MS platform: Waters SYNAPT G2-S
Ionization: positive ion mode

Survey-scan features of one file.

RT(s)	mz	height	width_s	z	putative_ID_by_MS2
288	193.062	2.4e3	20	-
292	113.964	2.7e3	173	-
296	163.076	4.5e3	13	-
296	121.065	3.9e3	16	-
304	330.227	1.7e4	16	1
304	369.151	8.5e3	16	-
308	303.086	4.2e4	12	1
308	267.120	3.5e4	16	1
308	305.186	4.4e3	36	-
308	180.102	4.3e3	16	1	C10H14NO2+
308	209.117	3.7e3	16	-
308	325.068	3.6e3	12	-
308	283.086	3.1e3	15	-
308	203.107	2.5e3	13	-
308	177.055	2.1e3	24	-
308	289.102	2.0e3	12	-
313	181.086	2.8e3	24	-
313	268.910	2.2e3	79	1
313	190.933	2.0e3	185	-
316	345.179	2.1e3	28	-
319	195.912	3.8e3	185	-
319	191.070	3.5e3	15	-
324	297.168	2.0e3	16	1
324	233.078	1.8e3	28	-
328	227.128	1.1e4	13	-
328	137.988	3.4e3	225	-
328	249.110	2.0e3	16	-
328	308.183	1.8e3	28	-
332	330.227	5.3e3	20	-
332	331.208	4.9e3	16	1
332	223.094	3.1e3	20	-
336	463.156	5.0e4	21	-
336	151.076	2.0e4	20	-
340	217.083	3.6e3	20	-
340	473.198	2.7e3	20	-
340	297.113	2.5e3	36	-
340	315.122	2.3e3	48	-
344	328.212	6.6e3	15	-
344	343.131	2.5e3	28	-
347	345.188	1.4e4	20	1
347	305.186	4.5e3	32	1
347	369.151	1.9e3	36	-
352	267.122	1.5e4	13	-
352	207.101	3.9e3	20	-
352	125.096	3.2e3	17	-
356	130.065	1.9e4	23	-	C9H8N+
360	288.217	3.7e4	17	-
360	181.106	2.3e4	28	-
360	135.117	1.5e4	17	-
360	107.086	1.5e4	17	-
360	305.100	1.1e4	28	-
360	180.102	7.1e3	17	-
360	137.060	7.1e3	21	-
360	118.065	5.6e3	17	-
360	411.162	5.5e3	37	-
360	193.120	5.1e3	20	-
360	223.096	4.4e3	20	-
360	463.157	3.4e3	12	-
360	235.132	2.6e3	17	-
360	183.102	2.2e3	20	-
364	330.228	1.6e5	13	-
364	372.238	8.8e3	13	-
364	165.091	5.7e3	17	-
364	229.143	3.4e3	17	-
364	229.124	3.2e3	37	-
364	203.107	2.6e3	17	-
369	308.186	6.4e4	12	-
369	253.144	4.1e4	15	-
369	275.126	1.6e4	15	-
369	123.117	9.3e3	20	-
369	249.112	5.5e3	24	-
369	501.229	3.6e3	25	-
369	455.188	3.4e3	20	-
369	219.101	2.2e3	42	-
372	145.065	3.6e4	20	-
372	115.055	8.1e3	25	-
372	163.075	6.1e3	41	-
372	117.070	3.9e3	20	-
372	330.171	3.5e3	29	-
372	285.185	3.1e3	25	-
372	119.086	3.0e3	41	-
372	247.094	3.0e3	20	-
372	131.086	2.8e3	49	-
372	365.194	1.8e3	24	-
376	300.217	1.6e6	20	-	C16H30NO4+
376	457.204	6.3e4	15	-
376	263.126	1.3e4	25	-
376	322.199	1.1e4	33	-
376	139.112	1.1e4	24	-
376	133.101	1.1e4	20	-
376	223.170	7.6e3	20	-
376	151.112	6.6e3	20	-
376	161.096	5.0e3	20	-
376	205.159	4.2e3	20	-
376	105.070	3.2e3	29	-
376	191.144	2.8e3	29	-
376	137.096	2.6e3	37	-
376	393.224	2.3e3	41	-
376	173.133	2.1e3	52	-
376	187.148	1.9e3	36	-
376	381.189	1.9e3	32	-
381	347.222	3.6e4	20	-
381	281.136	4.3e3	17	-
381	269.190	3.6e3	29	-
381	287.201	3.1e3	32	-
381	255.211	2.8e3	24	-
381	299.200	2.6e3	25	-
381	109.102	2.4e3	49	-
384	310.202	1.3e6	13	1
384	251.128	2.8e4	20	-
384	358.259	1.8e4	13	-
384	332.185	1.5e4	24	-
384	273.110	1.2e4	34	1
384	281.172	1.2e4	17	-
384	233.117	1.1e4	22	-
384	253.195	8.6e3	34	-
384	121.102	7.3e3	24	-
384	149.096	6.2e3	24	-
384	137.060	5.7e3	22	-
384	396.271	5.3e3	12	-
384	447.236	4.6e3	20	-
384	277.177	3.1e3	52	-
384	215.108	2.9e3	36	-
384	297.167	2.2e3	13	-
384	291.121	1.9e3	37	-
384	159.117	1.9e3	70	-
389	271.206	1.1e4	29	-
389	276.160	7.2e3	25	-
389	367.136	4.6e3	25	-
389	147.080	2.3e3	17	-
389	373.274	2.3e3	33	-
389	283.206	2.2e3	41	-
389	305.173	2.1e3	20	-
389	201.054	2.0e3	24	-
393	331.227	5.4e4	25	-
393	336.217	1.4e4	12	-
393	413.178	1.1e4	17	-
393	153.020	5.8e3	34	-
393	231.137	5.5e3	29	-
393	274.144	4.6e3	32	-
393	323.183	3.2e3	29	-
393	349.198	2.1e3	17	-
393	296.126	1.8e3	32	-
397	302.232	2.6e5	12	1
397	300.157	9.1e4	29	-
397	293.172	3.6e4	20	-
397	135.117	1.7e4	15	-
397	291.157	6.5e3	15	-
397	400.269	3.5e3	12	-
397	135.081	3.0e3	20	-
397	265.141	2.8e3	40	-
397	191.107	2.6e3	34	-
397	217.159	2.4e3	20	-
397	235.169	2.2e3	24	-
397	145.102	2.1e3	61	-
397	391.207	2.0e3	29	-
401	312.217	1.5e5	17	1
401	279.193	8.5e4	17	-
401	356.242	5.4e3	20	-
401	439.193	3.9e3	17	-
401	249.148	3.7e3	24	-
401	448.304	2.3e3	33	-
401	147.117	1.9e3	54	-
404	314.232	1.9e5	15	1
404	303.086	6.3e4	20	-
404	295.151	2.4e4	15	-
404	138.055	1.3e4	24	-
404	204.086	1.2e4	15	-
404	255.158	9.1e3	17	-
404	344.242	7.4e3	20	-
404	201.128	3.9e3	20	-
404	133.065	3.2e3	15	-
404	277.141	3.1e3	54	-
404	317.135	2.9e3	37	-
404	381.261	2.5e3	20	-
404	219.138	2.5e3	24	-
404	326.232	2.4e3	17	-
409	151.076	3.9e4	25	-
409	247.133	1.4e4	20	-
409	213.146	8.1e3	13	-
409	279.157	5.9e3	33	-
409	123.080	4.2e3	25	-
409	203.106	3.4e3	29	-
413	358.258	1.2e5	13	1
413	412.284	1.7e4	29	-
413	169.104	6.5e3	29	-
413	355.263	5.5e3	24	-
413	357.278	4.5e3	21	-
413	219.175	3.9e3	20	-
413	237.148	3.7e3	20	-
413	453.173	3.6e3	20	-
413	321.167	2.1e3	45	-
413	201.164	2.1e3	17	-
413	183.118	1.8e3	49	-
418	179.143	7.4e3	17	-
418	161.132	6.1e3	17	-
418	319.189	3.5e3	20	-
418	375.214	2.1e3	65	-
421	209.117	2.9e4	17	-
421	261.109	1.3e4	17	-
421	414.299	8.8e3	33	-
421	441.209	4.2e3	17	-
421	233.190	3.7e3	41	-
421	465.244	2.8e3	20	-
421	293.209	2.4e3	35	-
426	340.248	1.1e4	15	-
426	165.091	8.9e3	37	-
426	271.206	5.5e3	15	-
426	319.148	5.3e3	24	-
426	253.195	4.0e3	20	-
426	317.211	3.8e3	15	-
426	331.150	2.0e3	28	-
429	163.148	2.0e3	28	-
433	287.200	2.0e4	15	-
433	269.190	2.8e3	28	-
433	377.229	2.8e3	28	1
433	363.250	2.3e3	28	-
433	263.163	2.3e3	15	-
433	384.275	1.9e3	20	-
438	342.264	8.4e3	16	-
438	446.290	3.0e3	32	-
438	430.294	2.7e3	20	-
438	380.277	2.4e3	25	-
441	359.219	1.4e4	16	1
441	231.138	3.1e3	16	-
441	275.162	2.4e3	36	1
446	261.183	1.1e4	16	-
446	289.216	7.0e3	16	-
446	271.188	3.6e3	13	-
446	355.263	3.5e3	32	-
446	333.204	3.0e3	25	-
449	347.219	1.8e3	16	-
454	237.149	9.2e3	28	-
454	405.224	3.9e3	15	-
454	391.245	3.6e3	15	1
454	414.300	2.9e3	16	-
454	309.204	2.6e3	23	-
458	449.250	9.1e3	16	-
458	345.240	4.4e3	15	-
458	493.276	4.2e3	16	1
458	537.303	2.1e3	16	-
458	151.076	2.1e3	23	-
458	317.175	1.9e3	16	-
461	357.278	4.8e3	28	-
461	299.200	1.9e3	32	-
466	398.241	2.0e3	13	-
466	350.254	1.8e3	31	-
469	115.964	2.3e3	141	-
482	255.211	1.4e4	12	-
482	337.233	2.7e3	24	-
482	285.204	2.5e3	15	-
486	253.142	2.3e3	33	-
486	307.188	1.9e3	20	-
494	359.240	2.4e4	13	1
494	375.215	1.9e3	16	-
497	241.178	7.8e3	23	-
502	332.331	1.2e4	16	1
502	139.988	5.2e3	153	-
502	100.957	3.2e3	141	1
502	286.311	2.4e3	21	-
513	360.361	1.9e3	23	-
522	365.136	5.3e4	16	1
522	381.110	4.3e3	20	-
522	141.984	2.2e3	144	1
522	335.219	2.1e3	28	-
522	124.965	1.8e3	89	-
525	335.125	2.0e5	16	-
525	351.099	6.4e4	12	-
525	313.235	8.5e3	16	-
525	149.024	4.5e3	16	-
525	269.209	3.5e3	16	-
525	361.235	3.3e3	21	-
530	301.141	3.0e4	16	-
530	522.303	3.9e3	28	-
530	713.406	3.2e3	16	-
533	639.379	1.1e4	17	-
533	595.350	5.9e3	17	-
533	573.340	2.0e3	17	-
533	603.341	1.8e3	28	-
538	551.327	3.4e3	15	-
542	771.485	4.2e4	20	-
542	727.458	2.4e4	12	-
545	639.407	5.0e4	15	1
545	595.380	4.6e4	15	-
545	683.433	2.8e4	15	1
545	283.224	1.3e4	12	-
545	327.251	8.0e3	12	-
545	678.477	6.6e3	12	-
545	699.406	6.3e3	12	-
545	507.328	6.2e3	12	-
545	617.425	3.3e3	15	-
545	228.232	3.1e3	24	-
550	375.250	6.3e3	17	1
550	419.276	6.2e3	17	-
550	463.302	5.5e3	17	-
550	331.224	4.7e3	17	-
550	282.279	2.8e3	21	-
550	550.431	1.8e3	20	-
553	350.266	1.0e4	13	-
553	363.250	3.0e3	17	-
558	297.240	2.0e4	17	1
558	341.266	8.8e3	24	1
562	517.369	8.1e3	25	-
566	575.412	3.2e3	24	1
566	385.292	3.1e3	15	-
566	429.317	2.0e3	20	-
570	399.308	1.5e4	25	1
570	487.360	7.6e3	41	-
570	403.245	3.8e3	17	-
570	531.386	3.0e3	28	1
574	311.256	6.8e4	12	1
574	327.229	4.5e3	15	-
574	144.102	2.5e3	118	-	C7H14NO2+
578	355.282	1.7e4	20	1
578	256.264	1.6e4	17	-
578	337.235	4.7e3	17	-
578	311.126	4.3e3	25	1
578	663.462	3.0e3	17	-
582	443.333	1.4e4	32	-
582	170.097	5.9e3	236	-
582	184.889	3.0e3	101	1
587	369.260	1.7e3	17	-
590	317.121	2.1e3	245	1
595	325.271	1.0e4	20	1
595	557.093	4.5e3	15	-
595	200.863	2.3e3	77	-
595	536.165	1.8e3	12	-
602	369.297	2.2e4	15	-
602	550.627	1.3e4	15	1
602	413.323	1.2e4	15	-
602	457.349	6.5e3	15	-
602	501.374	2.2e3	15	-
615	284.295	2.2e3	16	-
618	385.234	2.6e3	20	-
623	495.337	3.0e3	23	2
623	427.338	2.5e3	20	-
638	524.357	2.7e3	33	-
646	393.297	2.0e4	12	-
646	413.266	1.1e4	16	1
646	429.239	6.0e3	16	1
646	441.354	2.6e3	28	-
655	553.380	2.2e3	20	2
674	173.079	6.7e3	250	-
674	441.297	4.7e3	25	1
674	457.272	4.7e3	25	1
691	215.126	3.6e3	250	-
702	301.075	1.8e3	273	-
739	217.105	6.4e3	245	-
755	273.167	2.9e3	245	-
758	124.087	1.0e4	237	1
763	553.387	5.1e3	31	-
763	125.083	2.5e3	237	-
767	537.354	4.3e3	20	-
770	610.182	1.3e4	15	1
770	631.112	3.5e3	15	1
778	229.141	5.2e3	241	-
791	102.128	3.6e3	24	-
791	467.204	2.7e3	15	-
791	232.897	1.9e3	48	-
791	165.114	1.7e3	32	-
795	103.956	5.8e3	24	-
795	122.925	4.3e3	20	-
795	144.983	3.7e3	71	-
795	128.144	3.5e3	17	-
795	105.954	3.0e3	25	-
795	802.799	2.9e3	28	-
795	194.118	2.8e3	17	-
795	436.859	1.9e3	15	-
795	326.887	1.7e3	12	-
798	230.141	4.6e3	17	1
803	100.957	8.2e4	13	-
807	125.987	8.9e3	16	-
807	133.930	5.6e3	12	-
807	137.964	3.9e3	12	-
807	138.972	2.1e3	12	-
807	122.964	2.1e3	20	-
807	109.969	2.1e3	16	-
807	130.958	1.8e3	12	-
811	184.885	3.7e3	16	-
811	156.890	2.0e3	16	-
819	113.964	2.0e4	36	-
819	141.959	6.8e3	36	-
823	142.967	3.2e3	36	-
826	137.988	1.9e4	32	1
826	126.972	4.4e3	39	1
826	262.857	2.2e3	36	-
826	172.977	2.1e3	32	1
826	131.951	2.0e3	36	-
831	190.934	7.6e3	52	-
831	218.928	4.4e3	55	-
831	112.956	3.6e3	52	-
831	117.935	3.2e3	52	-
831	130.967	3.0e3	52	1
831	158.962	3.0e3	44	-
831	191.940	2.9e3	52	-
831	167.918	2.7e3	55	-
834	114.971	2.2e3	59	-
